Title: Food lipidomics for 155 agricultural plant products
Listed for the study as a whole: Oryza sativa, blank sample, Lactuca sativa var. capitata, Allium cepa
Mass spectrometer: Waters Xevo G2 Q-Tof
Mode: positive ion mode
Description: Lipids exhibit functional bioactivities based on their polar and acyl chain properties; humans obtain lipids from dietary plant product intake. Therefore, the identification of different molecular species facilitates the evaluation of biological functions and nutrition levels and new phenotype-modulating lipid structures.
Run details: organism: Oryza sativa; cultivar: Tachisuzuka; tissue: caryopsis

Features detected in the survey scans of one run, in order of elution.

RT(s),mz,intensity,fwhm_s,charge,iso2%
703,371.3128,1.0e3,9,-,-
703,444.3987,8.2e2,4,-,-
703,449.3316,6.5e2,1,-,-
703,156.1417,6.4e2,1,-,-
703,205.0851,1.1e3,2,-,-
703,964.9232,7.6e2,3,-,-
703,848.7442,6.0e2,3,-,-
704,171.1360,7.2e2,1,-,-
704,211.1341,7.7e2,2,-,-
704,199.1741,6.6e2,2,-,-
704,195.1228,9.2e2,5,-,-
705,338.3413,7.2e2,5,-,-
705,201.1145,6.6e2,3,-,-
706,227.1283,1.3e3,18,-,-
706,199.1682,7.0e2,3,-,-
706,169.0910,1.1e3,2,-,-
707,129.1046,1.2e3,1,-,-
707,444.4104,6.4e2,2,-,-
707,182.1927,6.2e2,1,-,-
707,207.1590,6.4e2,4,-,-
707,428.3719,5.9e2,2,-,-
707,874.7977,7.7e2,3,-,-
707,167.1055,7.1e2,3,-,-
707,123.0822,6.7e2,2,-,-
708,193.1429,1.1e3,7,-,-
708,171.1507,9.3e2,2,-,-
708,413.2694,7.4e2,4,-,-
708,995.8937,7.9e2,3,-,-
708,444.4049,6.2e2,3,-,-
708,441.2968,7.2e2,5,-,-
709,992.9537,1.5e3,7,-,-
709,413.2617,7.9e2,4,-,-
709,117.0916,7.1e2,5,-,-
709,169.0868,1.3e3,10,-,-
709,211.1270,1.2e3,2,-,-
710,102.0920,8.1e2,3,-,-
710,444.3878,6.5e2,2,-,-
710,221.1489,6.5e2,2,-,-
710,251.1873,1.5e3,5,-,-
710,130.0524,8.1e2,2,-,-
711,1031.9564,9.9e2,2,-,-
711,151.0942,9.2e2,2,-,-
711,119.0896,6.1e2,2,-,-
711,876.7982,8.1e2,2,-,-
711,139.0427,7.2e2,2,-,-
711,413.2714,6.7e2,3,-,-
711,1031.9721,7.7e2,3,-,-
711,205.0875,7.5e2,8,-,-
712,995.9080,6.0e2,6,1,-
712,1021.9243,6.3e2,2,-,-
712,147.9355,1.2e3,2,-,-
712,992.9397,1.1e3,2,-,-
712,171.1556,6.0e2,2,-,-
713,371.3175,7.4e2,3,-,-
713,478.3540,6.5e2,3,-,-
713,1058.9812,1.3e3,2,-,-
713,188.9549,1.1e3,4,-,-
713,399.3425,1.2e3,2,-,-
713,338.3448,6.3e2,3,-,-
714,449.3395,1.1e3,12,-,-
714,193.1437,8.8e2,3,-,-
714,213.1493,6.0e2,3,-,-
714,183.1044,1.3e3,4,-,-
714,171.1502,9.8e2,2,-,-
714,171.1026,7.3e2,4,-,-
714,450.3331,6.3e2,2,-,-
714,207.1608,1.2e3,2,-,-
714,1022.9146,8.6e2,2,-,-
715,1057.9924,1.1e3,10,-,-
715,101.0585,9.1e2,2,-,-
715,1021.9139,8.1e2,2,-,-
715,384.3446,6.0e2,5,-,-
715,255.1572,9.0e2,4,-,-
715,477.3579,6.5e2,2,-,-
716,429.2393,7.0e2,3,-,-
716,371.3131,1.0e3,6,-,-
716,139.0438,6.6e2,3,-,-
716,450.3568,6.0e2,2,-,-
716,991.9440,1.2e3,2,-,-
716,1021.9130,8.0e2,5,-,-
717,193.1383,1.2e3,2,-,-
717,211.1358,7.8e2,4,-,-
717,1058.9843,7.7e2,4,-,-
717,129.0667,6.1e2,2,-,-
717,399.3406,1.2e3,1,-,-
717,444.4031,7.4e2,3,-,-
717,338.3423,6.7e2,4,-,-
717,237.1682,6.1e2,4,-,-
717,244.1574,7.3e2,3,-,-
717,155.1073,6.8e2,4,-,-
717,201.1125,6.2e2,4,-,-
718,1018.9505,1.7e3,3,-,-
718,874.7809,6.6e2,1,-,-
718,309.2298,1.0e3,2,-,-
718,251.1594,8.7e2,2,-,-
718,420.3201,1.8e3,20,-,-
718,449.3529,7.5e2,2,-,-
718,279.1618,1.5e3,2,-,-
719,171.1526,9.0e2,2,-,-
719,1196.1346,6.9e2,1,-,-
719,213.1094,6.3e2,3,-,-
719,876.8029,8.6e2,1,-,-
719,399.3456,1.2e3,6,-,-
719,900.8083,9.8e2,3,1,46
719,1018.9247,1.2e3,3,-,-
719,429.2360,7.1e2,1,-,-
720,227.1320,7.9e2,2,-,-
720,167.1079,7.6e2,2,-,-
720,1043.9862,1.2e3,2,-,-
720,187.1268,7.4e2,1,1,-
720,478.3609,6.3e2,3,-,-
720,427.3713,1.8e3,2,-,-
720,1018.9662,1.8e3,2,-,-
720,193.1448,1.6e3,7,1,-
721,209.1164,7.9e2,3,-,-
721,211.1355,7.8e2,3,-,-
721,169.1229,7.4e2,2,-,-
721,155.1047,6.4e2,3,-,-
721,898.7717,6.3e2,2,-,-
722,227.1250,1.2e3,5,-,-
722,1045.9909,7.9e2,2,-,-
722,449.3426,9.1e2,4,-,-
722,371.3086,8.3e2,4,-,-
722,205.0851,6.2e2,2,-,-
722,1018.9480,1.8e3,2,-,-
722,237.1697,9.8e2,3,-,-
723,1196.1270,8.2e2,5,-,-
723,190.9582,1.5e3,20,-,-
724,114.0910,6.9e2,2,-,-
724,413.2633,7.9e2,5,-,-
724,519.2814,6.5e2,3,-,-
724,293.1857,6.2e2,2,-,-
724,288.1805,5.9e2,2,-,-
724,267.1559,9.2e2,3,-,-
724,1044.9625,1.2e3,2,-,-
725,237.1583,7.3e2,3,-,-
725,155.1088,6.1e2,2,-,-
725,405.2624,6.1e2,2,-,-
725,1043.9710,1.9e3,8,-,-
725,1196.1128,1.1e3,2,-,-
726,293.2008,1.2e3,2,-,-
726,251.1843,1.7e3,3,-,-
726,309.2254,8.7e2,8,-,-
726,433.3304,7.8e2,2,-,-
726,205.0860,6.5e2,3,-,-
726,399.3442,1.4e3,3,-,-
726,1044.9907,7.4e2,7,-,-
726,187.0949,7.4e2,2,-,-
726,171.1042,7.0e2,3,-,-
727,371.3047,1.1e3,2,-,-
727,393.2898,6.2e2,2,-,-
727,327.0801,6.0e2,3,-,-
728,444.4020,1.3e3,7,-,-
728,183.1037,9.3e2,3,-,-
728,195.1020,6.6e2,1,-,-
728,114.0931,6.3e2,5,-,-
728,171.1489,1.5e3,7,-,-
728,188.9594,1.5e3,13,-,-
729,255.1582,6.6e2,4,-,-
729,371.3202,1.1e3,2,-,-
729,413.2639,9.2e2,2,-,-
729,139.0459,8.1e2,1,-,-
729,226.1813,6.9e2,4,-,-
730,420.3199,1.6e3,5,-,-
730,428.3754,1.2e3,1,-,-
730,1044.9654,1.0e3,2,-,-
730,393.2904,6.0e2,2,-,-
730,371.3131,8.6e2,3,-,-
730,205.0870,7.4e2,3,-,-
730,171.1311,7.0e2,1,-,-
731,167.0353,8.2e2,1,-,-
731,252.1942,6.9e2,1,-,-
731,227.1293,1.1e3,10,-,-
731,157.0879,6.9e2,5,-,-
732,251.1855,1.9e3,5,-,-
732,151.0973,1.2e3,6,-,-
732,117.0907,1.1e3,3,-,-
732,199.1701,6.0e2,4,-,-
732,211.1370,9.4e2,5,-,-
732,185.1158,7.3e2,2,-,-
732,309.2298,6.6e2,3,-,-
732,119.0935,6.4e2,3,-,-
732,190.9577,1.4e3,5,-,-
732,253.1479,6.1e2,2,-,-
732,169.0862,1.4e3,3,-,-
732,155.1057,1.1e3,4,-,-
732,195.0667,6.7e2,2,-,-
733,371.3143,1.1e3,8,-,-
733,225.1123,9.2e2,2,-,-
733,449.3421,8.3e2,3,-,-
733,413.2717,7.6e2,8,-,-
733,155.1093,6.1e2,3,-,-
733,393.2867,8.2e2,2,-,-
733,123.0804,6.3e2,1,-,-
734,171.1499,1.1e3,5,-,-
734,211.1323,1.2e3,4,-,-
734,449.3336,7.8e2,7,-,-
734,226.1837,7.7e2,1,-,-
735,156.1144,6.8e2,4,-,-
735,167.1074,6.9e2,2,-,-
